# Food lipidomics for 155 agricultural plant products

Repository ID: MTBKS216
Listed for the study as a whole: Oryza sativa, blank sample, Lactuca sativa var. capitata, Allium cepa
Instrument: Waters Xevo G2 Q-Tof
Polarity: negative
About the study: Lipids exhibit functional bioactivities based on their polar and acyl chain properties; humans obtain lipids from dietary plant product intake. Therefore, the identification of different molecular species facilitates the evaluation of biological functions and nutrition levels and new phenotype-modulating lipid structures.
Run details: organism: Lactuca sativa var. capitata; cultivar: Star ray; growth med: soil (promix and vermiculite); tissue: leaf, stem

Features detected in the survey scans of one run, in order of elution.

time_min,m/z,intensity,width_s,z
6.50,106.037,2.8e2,2,-
6.50,873.662,2.2e2,3,-
6.50,320.717,2.0e2,1,-
6.50,745.510,1.6e2,1,-
6.51,951.503,3.7e2,3,-
6.51,908.694,2.9e2,3,-
6.51,697.458,2.9e2,3,-
6.51,885.680,5.5e2,3,1
6.51,881.693,3.8e2,2,-
6.51,322.717,2.2e2,1,-
6.52,845.705,5.8e2,3,-
6.52,150.069,2.8e2,1,-
6.52,846.707,5.1e2,4,-
6.52,698.475,1.9e2,2,-
6.53,1007.755,3.7e2,2,-
6.53,856.683,1.6e2,2,-
6.54,670.452,4.0e2,4,-
6.54,900.694,3.1e2,3,-
6.54,870.618,5.1e2,6,1
6.54,938.536,3.5e2,3,-
6.54,127.054,2.4e2,3,-
6.54,803.562,2.0e2,4,-
6.54,1006.775,4.3e2,1,-
6.54,792.430,2.2e2,2,-
6.55,643.549,2.6e2,2,-
6.55,123.056,2.2e2,2,-
6.55,791.406,1.9e2,2,-
6.55,952.630,5.7e2,2,-
6.55,1058.792,4.0e2,3,-
6.55,763.608,3.3e2,5,-
6.55,587.502,3.1e2,3,-
6.55,826.567,2.0e2,3,-
6.56,653.560,4.0e2,2,-
6.56,485.280,2.2e2,4,-
6.56,672.469,4.8e2,6,-
6.57,952.512,2.2e2,3,-
6.57,543.525,2.0e2,4,-
6.57,842.597,2.9e2,4,-
6.57,1057.798,4.4e2,3,-
6.57,886.679,3.2e2,2,-
6.57,199.812,1.7e2,3,-
6.58,1059.786,3.5e2,6,-
6.58,764.607,6.7e2,7,-
6.58,757.665,5.8e2,1,1
6.58,730.644,5.6e2,1,-
6.58,543.539,4.1e2,2,1
6.58,1442.938,2.3e2,2,-
6.58,843.592,1.9e2,3,-
6.58,120.057,1.5e2,3,-
6.59,691.427,4.4e2,2,-
6.59,195.812,4.1e2,4,-
6.59,938.539,3.6e2,2,-
6.59,106.040,1.6e2,4,-
6.59,1441.906,2.6e2,8,-
6.59,731.657,4.8e2,3,1
6.59,1005.753,4.0e2,2,-
6.59,871.622,3.1e2,2,-
6.59,142.886,2.4e2,2,-
6.59,124.053,2.3e2,1,-
6.59,1060.773,1.9e2,2,-
6.60,904.674,4.3e2,2,-
6.60,699.510,2.2e2,2,-
6.60,764.613,4.5e2,3,-
6.60,915.669,2.4e2,2,-
6.61,900.705,2.5e2,4,-
6.61,914.686,4.0e2,3,-
6.61,144.881,3.3e2,9,-
6.61,160.844,2.1e2,2,-
6.61,917.696,2.0e2,5,-
6.62,765.608,4.5e2,2,-
6.62,627.551,3.5e2,3,-
6.62,628.563,2.8e2,2,-
6.62,939.531,2.8e2,4,-
6.62,880.674,1.6e2,3,-
6.62,1005.781,3.9e2,2,-
6.62,692.438,3.3e2,2,-
6.62,1019.769,2.8e2,3,-
6.62,199.807,2.6e2,1,-
6.63,730.636,2.8e2,2,1
6.63,219.846,1.8e2,4,-
6.63,1057.800,5.7e2,1,-
6.63,197.808,4.1e2,5,-
6.63,617.543,4.1e2,3,-
6.63,322.719,3.1e2,3,-
6.63,535.484,2.7e2,2,-
6.63,789.401,2.2e2,2,-
6.63,826.549,1.7e2,2,-
6.64,878.675,5.3e2,2,1
6.64,842.588,4.4e2,3,-
6.64,764.606,4.1e2,2,-
6.64,793.418,3.8e2,2,-
6.64,741.671,2.9e2,2,-
6.64,1085.774,2.2e2,3,-
6.64,1060.792,1.6e2,1,-
6.65,543.534,5.6e2,3,-
6.65,799.696,2.3e2,2,-
6.65,765.626,1.7e2,2,-
6.65,877.670,6.0e2,2,-
6.65,870.641,3.3e2,2,1
6.65,783.682,2.6e2,2,-
6.65,106.044,1.9e2,4,-
6.66,791.423,4.5e2,2,-
6.66,1005.754,2.5e2,3,-
6.66,187.943,2.5e2,3,-
6.66,430.623,1.9e2,1,-
6.66,774.651,5.6e2,1,-
6.66,800.684,2.4e2,3,-
6.66,673.464,4.2e2,2,-
6.66,915.685,4.1e2,2,-
6.66,905.692,2.8e2,5,-
6.66,917.704,1.8e2,2,-
6.67,951.501,4.4e2,2,1
6.67,938.537,6.1e2,2,-
6.67,802.571,2.7e2,2,-
6.68,672.477,7.0e2,3,-
6.68,691.440,3.0e2,1,-
6.68,906.670,2.2e2,1,-
6.68,672.467,5.2e2,3,-
6.68,870.623,5.1e2,1,-
6.68,773.660,3.2e2,5,-
6.68,322.707,2.6e2,2,-
6.68,769.431,2.6e2,5,-
6.68,670.460,2.6e2,2,-
6.68,199.804,2.0e2,3,-
6.68,940.718,1.9e2,2,-
6.69,144.880,4.1e2,5,-
6.69,793.441,3.5e2,2,-
6.69,123.055,2.2e2,3,-
6.69,774.665,3.1e2,2,-
6.69,772.649,2.8e2,2,-
6.69,848.612,2.4e2,2,-
6.69,732.447,1.6e2,3,-
6.69,767.422,1.6e2,3,-
6.70,124.053,4.0e2,2,-
6.70,849.603,3.4e2,3,-
6.70,1441.896,2.2e2,1,-
6.70,903.702,2.1e2,3,-
6.70,928.699,1.6e2,4,-
6.70,1442.925,2.7e2,2,-
6.71,753.434,4.0e2,2,-
6.71,915.700,4.0e2,3,-
6.71,182.837,2.2e2,2,-
6.71,904.671,1.7e2,2,-
6.72,543.535,3.2e2,2,-
6.72,1441.919,3.0e2,1,-
6.72,106.039,2.7e2,2,-
6.72,842.601,2.2e2,2,-
6.72,669.453,6.3e2,3,-
6.72,197.807,3.3e2,3,-
6.72,829.645,1.7e2,2,-
6.73,534.497,6.5e2,14,-
6.73,913.715,4.5e2,3,-
6.73,322.711,2.7e2,2,-
6.73,485.279,2.0e2,4,-
6.73,142.883,3.9e2,2,-
6.73,842.587,3.0e2,2,1
6.73,871.624,2.5e2,5,-
6.73,953.517,1.7e2,3,-
6.73,848.599,4.6e2,5,-
6.73,1033.802,3.6e2,2,-
6.73,691.428,2.6e2,3,-
6.74,697.473,5.5e2,1,-
6.74,824.544,2.1e2,3,-
6.74,123.059,2.0e2,1,-
6.74,829.623,2.0e2,3,-
6.74,899.686,1.8e2,2,-
6.74,915.685,1.8e2,3,-
6.74,180.839,6.9e2,9,-
6.74,195.809,3.8e2,2,-
6.74,542.524,3.4e2,2,-
6.74,791.424,2.7e2,3,-
6.74,1465.914,1.8e2,1,-
6.75,756.471,3.9e2,2,-
6.75,769.434,1.8e2,4,-
6.76,670.459,2.5e2,3,-
6.76,219.843,1.7e2,3,-
6.76,226.897,1.6e2,2,-
6.76,938.537,3.7e2,6,-
6.76,953.535,1.9e2,3,-
6.76,1442.909,4.8e2,1,-
6.76,320.724,3.5e2,3,-
6.76,870.633,3.2e2,2,-
6.76,195.813,2.9e2,2,-
6.77,672.476,5.3e2,2,-
6.77,916.698,5.1e2,3,-
6.77,868.616,2.0e2,2,-
6.78,673.472,3.0e2,2,-
6.78,1131.757,2.1e2,3,-
6.79,197.809,6.2e2,4,-
6.79,505.498,4.4e2,3,-
6.79,952.500,2.2e2,2,-
6.79,694.454,4.3e2,3,-
6.79,197.804,4.0e2,3,-
6.79,1093.741,1.9e2,2,-
6.80,672.470,6.6e2,3,-
6.80,952.518,4.4e2,2,-
6.80,691.445,3.2e2,3,-
6.80,124.051,2.7e2,3,-
6.80,670.457,2.4e2,3,-
6.80,914.683,2.6e2,1,-
